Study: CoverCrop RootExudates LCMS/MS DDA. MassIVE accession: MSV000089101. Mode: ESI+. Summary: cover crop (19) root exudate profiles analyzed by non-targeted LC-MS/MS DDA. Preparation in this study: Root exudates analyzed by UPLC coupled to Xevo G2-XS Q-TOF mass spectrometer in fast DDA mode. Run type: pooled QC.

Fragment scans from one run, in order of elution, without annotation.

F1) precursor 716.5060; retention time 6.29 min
strong (>30%): 716.5019
medium (5-30%): 89.0592 133.0895 215.1337 470.4805 484.1609 549.0348 620.2719 641.8224 653.0034

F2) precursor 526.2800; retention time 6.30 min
strong (>30%): 269.1148 526.2879
medium (5-30%): 108.0637 144.0750 166.0899 265.1076 269.1034 300.2786 305.1046 459.3747

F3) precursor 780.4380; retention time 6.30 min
strong (>30%): 780.4414
weak (<5%): 213.1967 404.0746 437.1597 590.9404 644.7102 665.5245 714.2465 731.3445 732.7974

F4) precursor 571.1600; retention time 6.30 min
strong (>30%): 277.0752 295.1120 295.1316 295.2131 296.1237 437.0522 455.3438 499.8835 553.3109 554.2608

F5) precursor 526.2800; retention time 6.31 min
strong (>30%): 214.2146 526.2861
medium (5-30%): 207.0657 265.1043 265.1206 279.2184 301.1410 371.2903 381.2938 485.3402

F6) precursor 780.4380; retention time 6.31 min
strong (>30%): 780.4450
medium (5-30%): 176.0981 398.1389 418.2574 661.2148 682.9716 771.2586
weak (<5%): 151.1235 394.1246 453.1194

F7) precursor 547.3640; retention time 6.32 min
strong (>30%): 133.0628 207.0724 512.2805 518.6196
medium (5-30%): 149.0120 218.1566 279.2208 381.1142 382.2199 526.2854

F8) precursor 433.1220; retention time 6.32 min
strong (>30%): 207.0717 249.0635 263.1407 265.1047 278.1443 335.0175 367.2556 397.1570 397.3057 415.2464

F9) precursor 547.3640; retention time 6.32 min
strong (>30%): 149.0229 207.0589 207.0717 211.1037 265.1256 295.2044 381.1236 382.1329 447.1361 483.3877

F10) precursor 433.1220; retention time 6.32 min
strong (>30%): 173.1008 187.1021 201.0317 206.0795 255.0764 265.1060 268.2211 351.2270 411.3178 415.2334

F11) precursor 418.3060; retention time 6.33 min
strong (>30%): 100.1130 112.1128 114.0934 273.2216
medium (5-30%): 83.0875 273.2321 333.1888 375.2135 377.0968 401.1908

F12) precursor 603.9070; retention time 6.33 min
strong (>30%): 112.1134 117.0574 149.0323 239.0981 319.1869 370.2116 404.1350 422.2906 460.9752 594.2750

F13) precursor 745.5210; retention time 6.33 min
strong (>30%): 251.0891 345.1990 375.1994 461.2137 475.1043 560.1730 663.9711 694.5097 696.6295 739.5307

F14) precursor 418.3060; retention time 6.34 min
strong (>30%): 100.1112 110.1095 112.1093 114.0881 139.1195 213.1998 255.2107 271.1481 373.3495 400.3163

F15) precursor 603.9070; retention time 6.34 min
strong (>30%): 149.0258 174.0357 227.1756 337.1755 453.1109 475.2359 561.1635 572.2316 582.6030 599.5321

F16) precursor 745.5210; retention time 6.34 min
strong (>30%): 455.1998 504.1349 597.0965 629.8126 646.2522 683.0046 726.3212 727.1909 728.1441 728.3354

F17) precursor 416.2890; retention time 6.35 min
strong (>30%): 149.0272 171.0053 201.1654 229.0473
medium (5-30%): 100.1085 100.1158 171.0140 199.1572 207.0607 271.2037

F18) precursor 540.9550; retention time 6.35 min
strong (>30%): 149.0250 229.0435 241.0484 247.0513 251.2503 273.0949 334.8138 421.1052 421.1256 540.9543

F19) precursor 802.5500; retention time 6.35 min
strong (>30%): 802.5584
medium (5-30%): 207.0631 417.0572 693.6880
weak (<5%): 209.0671 503.1943 525.1025 551.1674 616.5610 637.3504

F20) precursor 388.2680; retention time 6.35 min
strong (>30%): 149.0224 207.0669
medium (5-30%): 114.0909 149.0321 213.2004 297.0397 297.0536 323.2075 355.0823 355.1009

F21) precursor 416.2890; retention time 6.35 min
strong (>30%): 171.0032 201.1635 229.0475
medium (5-30%): 149.0302 171.0096 207.0701 211.0013 229.0568 251.0283 317.1068

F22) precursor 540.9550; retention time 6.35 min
strong (>30%): 421.1123
medium (5-30%): 149.0249 273.0947 293.1988 379.1094 393.1550 421.1343 422.1068 483.1307 518.7806

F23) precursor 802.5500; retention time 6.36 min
strong (>30%): 802.5526
weak (<5%): 96.0828 150.0286 207.0707 432.0125 519.1332 566.6817 759.5779 785.1068 785.5408

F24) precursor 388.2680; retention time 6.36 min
strong (>30%): 149.0248 207.0660
medium (5-30%): 114.0924 115.0963 196.1729 240.1812 297.0381 355.0769 371.2396
weak (<5%): 121.0307

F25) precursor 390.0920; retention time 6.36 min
strong (>30%): 149.0241 207.0667
medium (5-30%): 297.0405 355.0835
weak (<5%): 150.0259 208.0702

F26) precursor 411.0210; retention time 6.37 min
strong (>30%): 149.0231 353.0002
medium (5-30%): 114.0920 123.0816 167.9940 204.9922 207.0648 209.1655 210.1381 254.2109

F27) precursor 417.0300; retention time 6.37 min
strong (>30%): 171.0062 229.0489
medium (5-30%): 81.0724 149.0175 149.0244 163.0760 172.0088 207.0580 207.0708 251.0297

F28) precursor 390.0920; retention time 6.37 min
strong (>30%): 149.0241 207.0672 297.0429
medium (5-30%): 355.0885
weak (<5%): 121.0293 150.0286 189.0571 298.0470

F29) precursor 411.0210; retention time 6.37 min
strong (>30%): 114.0925 149.0221 149.0303 207.0744 264.1428 353.0014
medium (5-30%): 100.1092 112.1119 146.0918 293.2310

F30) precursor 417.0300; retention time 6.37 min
strong (>30%): 229.0498
medium (5-30%): 149.0326 171.0068 202.1851 207.0705 230.0551 251.0277 359.0163
weak (<5%): 149.0178 305.0715
